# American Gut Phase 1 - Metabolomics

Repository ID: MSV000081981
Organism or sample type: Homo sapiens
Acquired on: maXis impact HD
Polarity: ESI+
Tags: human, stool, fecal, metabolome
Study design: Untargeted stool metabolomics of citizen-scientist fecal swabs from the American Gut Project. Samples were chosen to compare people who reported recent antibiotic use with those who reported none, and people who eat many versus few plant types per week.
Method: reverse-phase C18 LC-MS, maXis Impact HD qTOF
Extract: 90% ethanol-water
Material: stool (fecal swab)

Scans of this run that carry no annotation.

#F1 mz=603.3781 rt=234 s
add_peak(89.061, 6.2) add_peak(133.085, 8.5) add_peak(197.118, 8.6) add_peak(215.128, 100.0) add_peak(216.129, 14.6) add_peak(259.152, 16.5) add_peak(260.157, 4.2) add_peak(303.179, 17.3) add_peak(304.182, 6.9) add_peak(347.208, 8.5) add_peak(567.342, 18.7) add_peak(568.338, 6.5) add_peak(585.350, 15.1) add_peak(586.349, 5.8) add_peak(587.349, 4.1) add_peak(603.378, 20.4).

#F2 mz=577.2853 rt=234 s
add_peak(89.060, 14.0) add_peak(97.065, 8.2) add_peak(124.079, 10.9) add_peak(133.079, 8.9) add_peak(151.071, 7.8) add_peak(188.099, 7.3) add_peak(288.140, 9.3) add_peak(320.198, 7.3) add_peak(360.180, 8.2) add_peak(372.226, 7.6) add_peak(384.170, 10.2) add_peak(408.203, 7.6) add_peak(511.100, 7.8) add_peak(532.353, 8.2) add_peak(559.266, 8.7) add_peak(574.289, 8.0) add_peak(575.300, 9.3) add_peak(577.285, 100.0).

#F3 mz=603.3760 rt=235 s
add_peak(133.088, 20.0) add_peak(135.081, 4.1) add_peak(139.006, 4.5) add_peak(177.113, 4.9) add_peak(197.118, 5.5) add_peak(215.127, 100.0) add_peak(216.102, 4.4) add_peak(241.142, 6.2) add_peak(259.156, 11.1) add_peak(261.792, 4.4) add_peak(303.174, 9.1) add_peak(347.205, 5.8) add_peak(479.283, 4.3) add_peak(568.339, 9.0) add_peak(585.347, 14.4) add_peak(586.364, 4.7) add_peak(601.288, 6.0) add_peak(601.335, 8.3).

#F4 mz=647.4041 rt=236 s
add_peak(89.059, 4.7) add_peak(133.086, 15.8) add_peak(153.090, 4.6) add_peak(177.112, 8.2) add_peak(197.120, 6.1) add_peak(215.126, 100.0) add_peak(216.132, 12.2) add_peak(259.153, 14.2) add_peak(303.178, 12.4) add_peak(347.200, 5.2) add_peak(435.261, 4.5) add_peak(611.364, 12.3) add_peak(629.372, 15.3) add_peak(630.353, 5.4) add_peak(644.008, 4.2) add_peak(647.409, 29.9).

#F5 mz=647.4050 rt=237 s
add_peak(215.128, 100.0) add_peak(216.132, 4.9) add_peak(259.152, 20.9) add_peak(303.174, 6.5) add_peak(347.205, 6.4) add_peak(391.238, 4.3) add_peak(435.254, 5.1) add_peak(611.361, 9.0) add_peak(629.379, 11.7) add_peak(647.400, 18.8).

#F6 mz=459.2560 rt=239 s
add_peak(89.059, 45.1) add_peak(121.093, 45.1) add_peak(135.113, 49.3) add_peak(142.047, 50.7) add_peak(145.102, 52.1) add_peak(147.094, 45.1) add_peak(175.148, 95.8) add_peak(187.147, 64.8) add_peak(193.157, 94.4) add_peak(199.149, 56.3) add_peak(201.161, 69.0) add_peak(223.115, 46.5) add_peak(257.141, 53.5) add_peak(263.166, 50.7) add_peak(308.136, 52.1) add_peak(444.303, 100.0) add_peak(456.765, 64.8) add_peak(457.255, 46.5).

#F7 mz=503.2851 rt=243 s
add_peak(80.055, 6.0) add_peak(89.059, 8.6) add_peak(109.067, 5.5) add_peak(133.084, 12.9) add_peak(161.138, 5.5) add_peak(177.107, 13.6) add_peak(227.112, 6.4) add_peak(260.127, 5.7) add_peak(299.147, 7.6) add_peak(321.701, 6.0) add_peak(345.146, 7.1) add_peak(460.836, 6.0) add_peak(467.200, 7.1) add_peak(467.233, 5.5) add_peak(486.310, 5.9) add_peak(500.279, 6.9) add_peak(501.315, 8.3) add_peak(503.279, 100.0).

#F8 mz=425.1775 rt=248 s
add_peak(97.065, 9.6) add_peak(117.089, 13.8) add_peak(161.081, 17.7) add_peak(163.119, 10.2) add_peak(251.191, 9.9) add_peak(262.138, 10.2) add_peak(271.210, 9.6) add_peak(283.154, 18.6) add_peak(293.144, 9.6) add_peak(301.194, 10.2) add_peak(365.173, 15.9) add_peak(367.181, 9.9) add_peak(367.404, 12.6) add_peak(408.190, 9.6) add_peak(423.041, 11.7) add_peak(423.159, 9.6) add_peak(423.264, 11.1) add_peak(425.174, 100.0).

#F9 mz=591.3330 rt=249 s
add_peak(89.057, 3.3) add_peak(117.065, 2.9) add_peak(155.099, 2.7) add_peak(199.132, 6.2) add_peak(225.011, 3.2) add_peak(299.136, 2.7) add_peak(331.012, 2.5) add_peak(416.110, 2.7) add_peak(428.071, 2.7) add_peak(466.233, 3.9) add_peak(487.157, 3.1) add_peak(499.981, 2.9) add_peak(572.305, 2.9) add_peak(588.301, 2.7) add_peak(588.332, 3.6) add_peak(589.273, 3.3) add_peak(589.346, 3.2) add_peak(591.333, 100.0).

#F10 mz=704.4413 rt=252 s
add_peak(83.051, 23.6) add_peak(89.060, 20.4) add_peak(133.084, 62.2) add_peak(173.114, 15.1) add_peak(229.141, 100.0) add_peak(230.147, 22.2) add_peak(234.149, 19.6) add_peak(248.121, 15.1) add_peak(273.159, 20.9) add_peak(318.140, 30.2) add_peak(334.175, 22.7) add_peak(447.747, 16.9) add_peak(644.011, 16.0) add_peak(682.872, 16.4) add_peak(689.250, 15.6) add_peak(697.412, 15.1) add_peak(702.410, 16.9) add_peak(704.433, 88.0).

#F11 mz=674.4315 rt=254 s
add_peak(89.058, 19.8) add_peak(133.087, 13.2) add_peak(135.119, 7.6) add_peak(168.138, 7.3) add_peak(177.114, 18.4) add_peak(199.134, 100.0) add_peak(200.134, 12.0) add_peak(255.090, 7.1) add_peak(267.166, 11.3) add_peak(279.198, 7.1) add_peak(434.029, 7.3) add_peak(435.134, 9.2) add_peak(452.129, 8.0) add_peak(503.662, 11.8) add_peak(633.042, 8.7) add_peak(639.389, 10.1) add_peak(652.698, 7.3) add_peak(674.440, 79.9).

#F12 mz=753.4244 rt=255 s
add_peak(134.087, 9.7) add_peak(147.117, 8.9) add_peak(235.133, 9.7) add_peak(287.125, 13.3) add_peak(403.110, 8.9) add_peak(405.261, 10.8) add_peak(438.189, 8.9) add_peak(464.187, 8.6) add_peak(475.993, 8.6) add_peak(479.274, 10.2) add_peak(483.970, 9.1) add_peak(528.485, 9.7) add_peak(667.083, 9.4) add_peak(671.302, 9.7) add_peak(733.518, 9.7) add_peak(742.907, 10.0) add_peak(750.307, 13.3) add_peak(753.427, 100.0).

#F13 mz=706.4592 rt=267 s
add_peak(89.065, 14.7) add_peak(109.099, 9.9) add_peak(133.083, 9.3) add_peak(143.105, 100.0) add_peak(160.989, 10.2) add_peak(222.048, 9.0) add_peak(331.171, 10.2) add_peak(336.194, 9.3) add_peak(356.983, 19.8) add_peak(379.259, 10.5) add_peak(466.173, 10.5) add_peak(604.712, 9.0) add_peak(665.311, 9.9) add_peak(678.333, 9.6) add_peak(683.181, 9.3) add_peak(689.446, 12.6) add_peak(703.421, 21.6) add_peak(706.463, 95.2).

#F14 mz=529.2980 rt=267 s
add_peak(157.088, 7.3) add_peak(189.015, 5.9) add_peak(199.131, 7.1) add_peak(204.097, 6.8) add_peak(243.145, 5.9) add_peak(248.091, 5.9) add_peak(253.112, 7.1) add_peak(265.157, 6.1) add_peak(368.228, 7.1) add_peak(413.309, 9.9) add_peak(435.875, 8.3) add_peak(467.184, 8.5) add_peak(509.302, 6.9) add_peak(509.336, 8.0) add_peak(527.152, 6.4) add_peak(527.205, 17.3) add_peak(527.243, 16.5) add_peak(529.297, 100.0).

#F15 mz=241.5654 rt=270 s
add_peak(101.004, 31.0) add_peak(114.036, 7.8) add_peak(119.016, 11.6) add_peak(120.044, 8.6) add_peak(125.043, 7.4) add_peak(142.069, 43.0) add_peak(144.066, 14.8) add_peak(154.069, 6.3) add_peak(161.070, 17.9) add_peak(166.915, 7.0) add_peak(170.081, 6.1) add_peak(173.074, 16.0) add_peak(174.080, 6.3) add_peak(188.072, 23.0) add_peak(190.031, 100.0) add_peak(190.072, 16.7) add_peak(191.032, 10.1) add_peak(211.086, 9.7).

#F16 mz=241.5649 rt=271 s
add_peak(101.008, 20.2) add_peak(102.008, 7.1) add_peak(120.046, 10.9) add_peak(142.033, 13.1) add_peak(142.070, 38.2) add_peak(146.093, 6.4) add_peak(154.031, 12.8) add_peak(173.067, 11.9) add_peak(176.015, 6.9) add_peak(178.031, 18.1) add_peak(182.042, 6.2) add_peak(188.074, 26.4) add_peak(190.031, 100.0) add_peak(191.042, 11.6) add_peak(192.020, 7.4) add_peak(206.057, 6.2) add_peak(207.058, 10.4) add_peak(211.086, 15.9).

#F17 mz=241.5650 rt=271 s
add_peak(101.005, 15.0) add_peak(114.038, 10.5) add_peak(119.018, 8.2) add_peak(120.043, 9.1) add_peak(127.045, 5.1) add_peak(130.032, 6.0) add_peak(140.052, 5.0) add_peak(142.031, 13.0) add_peak(142.067, 50.0) add_peak(143.073, 5.1) add_peak(161.073, 12.7) add_peak(173.073, 12.0) add_peak(180.045, 7.3) add_peak(188.073, 37.6) add_peak(190.031, 100.0) add_peak(191.033, 17.6) add_peak(192.026, 7.2) add_peak(211.870, 6.5).

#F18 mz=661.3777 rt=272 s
add_peak(119.083, 9.6) add_peak(121.050, 9.9) add_peak(135.109, 11.8) add_peak(181.094, 11.5) add_peak(217.126, 9.9) add_peak(227.157, 9.6) add_peak(230.040, 9.9) add_peak(265.115, 10.6) add_peak(315.204, 12.1) add_peak(349.104, 9.9) add_peak(418.200, 9.9) add_peak(435.182, 11.5) add_peak(567.422, 13.4) add_peak(576.275, 10.9) add_peak(654.853, 10.2) add_peak(658.447, 12.4) add_peak(659.239, 13.0) add_peak(661.381, 100.0).

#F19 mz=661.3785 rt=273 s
add_peak(180.971, 9.8) add_peak(207.058, 8.3) add_peak(233.067, 7.8) add_peak(265.001, 8.3) add_peak(299.905, 8.9) add_peak(320.981, 8.0) add_peak(329.113, 10.9) add_peak(379.182, 8.0) add_peak(443.177, 9.5) add_peak(483.276, 8.9) add_peak(518.888, 9.8) add_peak(634.317, 9.8) add_peak(645.393, 8.6) add_peak(658.315, 11.2) add_peak(658.363, 9.2) add_peak(659.291, 13.5) add_peak(659.438, 9.2) add_peak(661.375, 100.0).

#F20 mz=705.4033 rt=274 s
add_peak(105.070, 12.5) add_peak(139.107, 10.7) add_peak(152.073, 9.0) add_peak(175.135, 9.6) add_peak(227.177, 10.1) add_peak(229.137, 9.3) add_peak(239.999, 11.3) add_peak(260.954, 9.9) add_peak(310.002, 11.9) add_peak(467.914, 11.0) add_peak(500.960, 10.1) add_peak(627.338, 10.4) add_peak(644.022, 12.5) add_peak(644.043, 13.3) add_peak(644.988, 8.4) add_peak(652.647, 16.5) add_peak(703.302, 15.1) add_peak(705.409, 100.0).

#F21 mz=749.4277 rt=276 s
add_peak(79.054, 9.7) add_peak(109.099, 9.4) add_peak(130.084, 8.8) add_peak(202.085, 14.5) add_peak(225.148, 14.5) add_peak(263.089, 8.8) add_peak(297.162, 9.4) add_peak(319.159, 8.8) add_peak(324.099, 9.1) add_peak(390.196, 9.4) add_peak(424.245, 11.8) add_peak(487.327, 9.4) add_peak(602.044, 10.0) add_peak(625.850, 10.0) add_peak(732.281, 10.6) add_peak(746.444, 9.1) add_peak(747.418, 10.9) add_peak(749.423, 100.0).

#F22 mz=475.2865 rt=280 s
add_peak(82.071, 4.1) add_peak(165.195, 5.4) add_peak(176.073, 5.1) add_peak(187.105, 4.8) add_peak(192.115, 5.5) add_peak(200.123, 4.1) add_peak(202.132, 4.1) add_peak(207.180, 5.7) add_peak(219.141, 5.1) add_peak(238.133, 6.4) add_peak(255.179, 4.1) add_peak(353.230, 5.8) add_peak(361.034, 4.5) add_peak(375.262, 5.5) add_peak(384.073, 5.8) add_peak(429.289, 11.3) add_peak(457.241, 4.3) add_peak(475.285, 100.0).

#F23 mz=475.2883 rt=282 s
add_peak(137.096, 8.2) add_peak(161.091, 8.0) add_peak(178.952, 8.0) add_peak(217.162, 10.2) add_peak(222.140, 9.2) add_peak(226.155, 10.4) add_peak(237.074, 8.5) add_peak(241.182, 8.0) add_peak(281.147, 11.2) add_peak(339.177, 9.0) add_peak(343.278, 9.5) add_peak(411.300, 8.0) add_peak(429.289, 10.4) add_peak(441.337, 9.7) add_peak(442.324, 8.5) add_peak(472.158, 8.5) add_peak(473.275, 18.7) add_peak(475.289, 100.0).

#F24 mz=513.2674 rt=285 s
add_peak(123.114, 7.3) add_peak(133.088, 8.0) add_peak(141.072, 6.2) add_peak(146.109, 8.9) add_peak(155.096, 8.9) add_peak(199.098, 6.2) add_peak(233.067, 6.4) add_peak(271.201, 7.1) add_peak(305.174, 6.4) add_peak(369.168, 6.0) add_peak(451.919, 7.1) add_peak(471.146, 8.7) add_peak(471.309, 6.2) add_peak(492.319, 7.6) add_peak(493.319, 6.4) add_peak(494.177, 6.4) add_peak(510.245, 9.6) add_peak(513.265, 100.0).

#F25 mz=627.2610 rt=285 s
add_peak(133.085, 5.8) add_peak(245.939, 9.0) add_peak(247.934, 8.3) add_peak(267.135, 12.2) add_peak(269.944, 7.0) add_peak(271.934, 5.8) add_peak(289.942, 10.1) add_peak(351.968, 6.2) add_peak(395.173, 7.7) add_peak(491.246, 6.1) add_peak(542.017, 7.9) add_peak(591.271, 6.1) add_peak(623.034, 12.6) add_peak(624.032, 100.0) add_peak(624.992, 7.8) add_peak(625.036, 14.9) add_peak(625.329, 9.7) add_peak(627.267, 35.4).

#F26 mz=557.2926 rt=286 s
add_peak(81.035, 4.0) add_peak(91.079, 4.5) add_peak(143.088, 5.1) add_peak(198.082, 4.3) add_peak(207.042, 4.4) add_peak(315.139, 4.1) add_peak(325.165, 4.0) add_peak(428.224, 4.5) add_peak(435.199, 7.7) add_peak(439.129, 4.4) add_peak(495.219, 6.4) add_peak(519.317, 4.8) add_peak(541.402, 9.2) add_peak(554.311, 4.3) add_peak(555.236, 6.4) add_peak(555.308, 4.7) add_peak(555.653, 4.0) add_peak(557.297, 100.0).

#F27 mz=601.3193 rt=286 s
add_peak(95.049, 5.4) add_peak(105.043, 5.6) add_peak(123.139, 5.6) add_peak(180.109, 6.3) add_peak(209.118, 6.1) add_peak(210.116, 6.1) add_peak(217.163, 9.2) add_peak(227.133, 6.3) add_peak(289.152, 6.7) add_peak(292.107, 5.4) add_peak(305.158, 9.4) add_peak(387.194, 7.4) add_peak(419.193, 7.8) add_peak(479.224, 11.0) add_peak(539.249, 6.5) add_peak(587.356, 9.2) add_peak(599.274, 32.3) add_peak(601.317, 100.0).

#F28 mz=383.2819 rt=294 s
add_peak(171.138, 100.0) add_peak(172.141, 11.9) add_peak(365.254, 11.9).

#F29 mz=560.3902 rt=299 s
add_peak(89.060, 4.6) add_peak(171.137, 100.0) add_peak(172.141, 9.7) add_peak(541.358, 17.4) add_peak(542.359, 5.0) add_peak(558.385, 35.4).

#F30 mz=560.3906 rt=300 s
add_peak(89.060, 5.3) add_peak(133.086, 5.4) add_peak(171.138, 100.0) add_peak(172.140, 11.3) add_peak(541.356, 17.1) add_peak(542.361, 4.7) add_peak(558.385, 34.5).
